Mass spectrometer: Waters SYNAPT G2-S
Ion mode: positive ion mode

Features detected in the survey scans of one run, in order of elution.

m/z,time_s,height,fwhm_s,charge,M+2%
130.002,288,1.9e2,7,-,-
118.080,288,1.7e2,9,-,-
101.957,288,1.2e2,7,-,-
181.105,290,2.0e2,13,-,-
144.977,290,1.6e2,14,-,-
136.915,291,2.3e2,16,-,-
229.138,292,3.1e2,8,-,-
279.076,292,1.6e2,4,-,-
149.019,292,2.5e2,8,-,-
144.985,292,2.3e2,27,-,-
138.955,292,1.7e2,10,-,-
177.943,292,1.5e2,7,-,-
98.963,294,1.8e2,13,-,-
131.923,295,3.5e2,6,-,-
114.960,295,2.7e2,7,-,-
111.086,295,1.3e2,20,-,-
182.958,295,4.6e2,5,-,-
195.906,295,3.6e2,10,-,-
246.860,295,2.4e2,15,-,-
151.916,295,1.9e2,14,-,-
429.249,295,1.5e2,11,-,-
160.960,295,1.5e2,7,-,-
218.103,296,4.0e2,16,-,-
230.885,296,3.5e2,13,-,-
192.936,296,2.6e2,7,-,-
140.961,296,2.4e2,10,-,-
140.996,296,2.2e2,14,-,-
182.023,296,1.9e2,14,-,-
143.954,297,1.6e2,19,-,-
232.070,297,8.9e1,10,-,-
127.974,298,3.6e2,13,-,-
130.059,298,2.9e2,13,-,-
157.997,298,2.0e2,18,-,-
94.957,298,1.9e2,12,-,-
235.167,298,1.7e2,13,-,-
195.118,299,4.5e2,18,-,-
95.966,299,2.8e2,7,-,-
192.944,299,2.6e2,7,-,-
172.129,299,2.0e2,20,-,-
172.971,299,1.8e2,14,-,-
174.121,299,1.5e2,8,-,-
114.957,299,1.3e2,9,-,-
114.084,299,1.2e2,9,-,-
102.006,300,6.1e2,7,-,-
301.076,300,4.4e2,28,-,-
261.129,300,3.1e2,8,-,-
279.073,300,1.5e2,10,-,-
110.002,300,1.4e2,14,-,-
187.091,303,2.3e2,15,-,-
181.929,303,2.0e2,13,-,-
103.949,303,1.3e2,14,-,-
233.075,303,5.1e2,9,-,-
285.238,303,3.6e2,14,-,-
189.018,303,3.5e2,15,-,-
383.263,303,2.2e2,7,-,-
125.101,303,2.2e2,25,-,-
204.115,304,3.3e2,7,-,-
293.103,304,2.8e2,11,-,-
229.139,304,2.3e2,6,-,-
163.033,304,2.1e2,10,-,-
174.143,304,1.9e2,15,-,-
214.137,304,1.9e2,15,-,-
136.105,304,1.5e2,8,-,-
105.947,304,1.2e2,6,-,-
181.101,304,1.1e2,7,-,-
138.966,306,2.3e2,9,-,-
122.091,306,2.0e2,18,-,-
140.993,306,1.8e2,4,-,-
158.082,306,1.5e2,19,-,-
155.112,306,1.1e2,8,-,-
126.982,306,2.5e2,7,-,-
122.053,306,2.1e2,9,-,-
98.978,306,2.1e2,10,-,-
112.961,306,1.9e2,19,-,-
209.922,306,1.9e2,13,-,-
233.078,307,2.7e2,19,-,-
140.063,307,2.6e2,15,-,-
112.950,307,2.2e2,11,-,-
272.881,307,1.4e2,7,-,-
241.100,307,1.4e2,5,-,-
140.953,307,1.3e2,14,-,-
166.953,308,1.6e2,10,-,-
92.960,309,1.7e2,18,-,-
199.176,310,3.0e2,14,-,-
118.080,310,2.3e2,18,-,-
207.981,310,2.0e2,5,-,-
105.029,310,1.9e2,4,-,-
144.976,310,1.7e2,13,-,-
91.047,310,1.2e2,4,-,-
181.926,310,2.9e2,8,-,-
114.959,310,2.6e2,4,-,-
112.964,310,1.8e2,13,-,-
184.989,310,1.2e2,7,-,-
179.912,310,1.2e2,5,-,-
144.075,311,5.1e2,13,-,-
197.124,311,3.5e2,9,-,-
98.964,311,3.4e2,12,-,-
192.946,311,2.1e2,11,-,-
199.090,311,2.0e2,8,-,-
89.064,311,2.0e2,5,-,-
130.001,311,1.9e2,11,-,-
232.076,312,2.5e2,7,-,-
279.862,312,1.0e2,6,-,-
285.241,312,4.2e2,25,-,-
95.966,312,2.8e2,6,-,-
114.963,312,2.5e2,6,-,-
126.980,312,1.7e2,9,-,-
235.024,312,1.6e2,6,-,-
223.904,312,1.6e2,17,-,-
158.956,312,1.1e2,8,-,-
125.980,315,4.3e2,10,-,-
99.962,315,3.0e2,13,-,-
195.118,315,2.2e2,7,-,-
140.960,315,2.2e2,14,-,-
413.276,315,1.9e2,7,-,-
181.102,315,1.6e2,7,-,-
111.084,315,9.6e1,5,-,-
166.955,316,1.7e2,6,-,-
103.949,316,1.7e2,14,-,-
282.902,316,1.0e2,6,-,-
156.036,316,5.8e2,5,-,-
229.136,316,2.6e2,11,-,-
190.928,317,3.2e2,4,-,-
413.270,317,2.3e2,7,-,-
98.978,317,1.8e2,5,-,-
91.048,317,1.7e2,4,-,-
250.116,317,8.9e1,5,-,-
177.123,318,3.1e2,19,-,-
131.923,318,3.0e2,7,-,-
133.080,318,2.8e2,5,-,-
187.089,318,2.4e2,13,-,-
161.089,318,2.1e2,5,-,-
100.925,318,1.7e2,7,-,-
125.101,318,1.7e2,7,-,-
135.074,318,1.6e2,2,-,-
114.958,318,1.2e2,4,-,-
179.102,318,2.0e2,4,-,-
136.926,319,3.8e2,15,-,-
124.080,319,1.6e2,3,-,-
101.958,319,1.3e2,5,-,-
144.986,319,4.1e2,9,-,-
130.960,319,2.9e2,6,-,-
181.981,319,1.9e2,10,-,-
136.924,320,4.5e2,5,-,-
312.326,320,3.5e2,4,-,-
193.927,320,2.7e2,6,-,-
214.137,320,2.3e2,13,-,-
118.080,320,1.8e2,4,-,-
293.107,320,1.4e2,11,-,-
258.883,320,1.2e2,11,-,-
215.086,320,1.9e2,4,-,-
161.006,321,2.7e2,7,-,-
158.081,321,2.1e2,4,-,-
174.144,321,2.0e2,15,-,-
184.879,321,1.6e2,9,-,-
220.052,321,1.5e2,5,-,-
138.966,321,1.3e2,6,-,-
279.861,321,1.1e2,5,-,-
173.044,321,5.2e2,7,-,-
209.978,321,2.1e2,4,-,-
195.908,322,4.3e2,5,-,-
199.143,322,2.3e2,13,-,-
142.956,322,2.0e2,15,-,-
285.297,322,2.0e2,3,-,-
225.105,322,1.3e2,6,-,-
233.075,322,2.9e2,5,-,-
218.105,322,2.3e2,9,-,-
89.053,322,1.8e2,11,-,-
158.091,322,1.4e2,8,-,-
135.075,323,2.0e2,3,-,-
198.936,323,1.2e2,6,-,-
177.943,323,1.6e2,9,-,-
312.326,324,3.8e2,5,-,-
192.936,324,2.2e2,11,-,-
285.244,324,2.2e2,5,-,-
199.178,325,3.1e2,7,-,-
204.116,325,2.6e2,10,-,-
151.092,325,9.0e1,6,-,-
144.977,328,1.7e2,10,-,-
134.935,328,1.4e2,6,-,-
161.090,329,3.4e2,9,-,-
192.136,329,2.7e2,7,-,-
195.905,329,2.2e2,9,-,-
218.925,329,1.6e2,9,-,-
98.979,329,1.6e2,7,-,-
194.114,329,5.3e2,18,-,-
284.206,329,4.3e2,4,-,-
114.961,329,2.6e2,13,-,-
485.370,329,2.6e2,4,-,-
182.025,329,1.1e2,5,-,-
183.959,329,7.7e1,8,-,-
112.949,330,3.0e2,4,-,-
166.953,330,2.7e2,8,-,-
191.938,330,2.7e2,11,-,-
133.078,330,2.7e2,12,-,-
208.939,330,2.5e2,5,-,-
195.119,330,1.9e2,9,-,-
275.109,330,1.9e2,4,-,-
190.931,330,1.9e2,7,-,-
138.966,330,1.2e2,3,-,-
